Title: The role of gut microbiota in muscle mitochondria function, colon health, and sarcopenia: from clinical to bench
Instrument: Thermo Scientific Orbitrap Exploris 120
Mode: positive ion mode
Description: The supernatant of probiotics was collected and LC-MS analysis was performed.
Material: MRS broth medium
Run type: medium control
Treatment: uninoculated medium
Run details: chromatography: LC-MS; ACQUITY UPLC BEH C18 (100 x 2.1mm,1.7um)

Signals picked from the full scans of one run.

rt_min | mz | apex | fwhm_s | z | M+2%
3.72 | 301.1 | 2.7e6 | 4 | - | -
3.72 | 344.2 | 2.4e6 | 5 | - | -
3.72 | 112.1 | 1.7e6 | 5 | - | -
3.72 | 262.1 | 1.4e6 | 6 | - | -
3.72 | 608.2 | 1.2e6 | 3 | - | -
3.72 | 661.3 | 9.7e5 | 3 | 1 | -
3.72 | 348.2 | 9.1e5 | 4 | - | -
3.72 | 513.2 | 8.5e5 | 3 | 1 | -
3.72 | 190.1 | 8.1e5 | 4 | - | -
3.73 | 233.1 | 8.5e6 | 3 | - | -
3.73 | 388.2 | 4.6e6 | 3 | - | -
3.73 | 173.1 | 3.9e6 | 3 | 1 | -
3.73 | 525.3 | 2.6e6 | 3 | - | -
3.73 | 613.1 | 1.7e6 | 3 | 1 | -
3.73 | 410.2 | 1.5e6 | 3 | - | -
3.73 | 339.1 | 1.3e6 | 7 | - | -
3.73 | 327.2 | 1.2e6 | 5 | - | -
3.73 | 519.2 | 1.2e6 | 3 | - | -
3.73 | 116.1 | 9.1e5 | 18 | - | -
3.73 | 300.2 | 5.8e5 | 5 | - | -
3.73 | 701.3 | 5.5e5 | 3 | - | -
3.74 | 450.3 | 8.7e6 | 3 | 1 | 3
3.74 | 227.1 | 1.8e6 | 3 | - | -
3.74 | 509.3 | 9.6e5 | 3 | 1 | 25
3.74 | 432.2 | 9.6e5 | 5 | 1 | -
3.74 | 419.2 | 9.1e5 | 3 | - | -
3.74 | 402.3 | 8.0e5 | 6 | - | -
3.74 | 245.1 | 7.5e5 | 3 | - | -
3.74 | 380.2 | 7.5e5 | 9 | - | -
3.74 | 605.3 | 6.4e5 | 3 | - | -
3.74 | 214.6 | 5.8e5 | 3 | - | -
3.74 | 385.1 | 5.5e5 | 3 | - | -
3.76 | 869.4 | 8.1e6 | 3 | 1 | 14
3.76 | 328.1 | 6.6e6 | 5 | 1 | 13
3.76 | 590.1 | 3.0e6 | 3 | 1 | -
3.76 | 556.3 | 1.8e6 | 3 | 1 | 19
3.76 | 864.4 | 1.6e6 | 3 | 1 | -
3.76 | 847.4 | 1.5e6 | 3 | 1 | -
3.76 | 522.2 | 1.4e6 | 3 | - | -
3.76 | 885.3 | 1.2e6 | 3 | 1 | 28
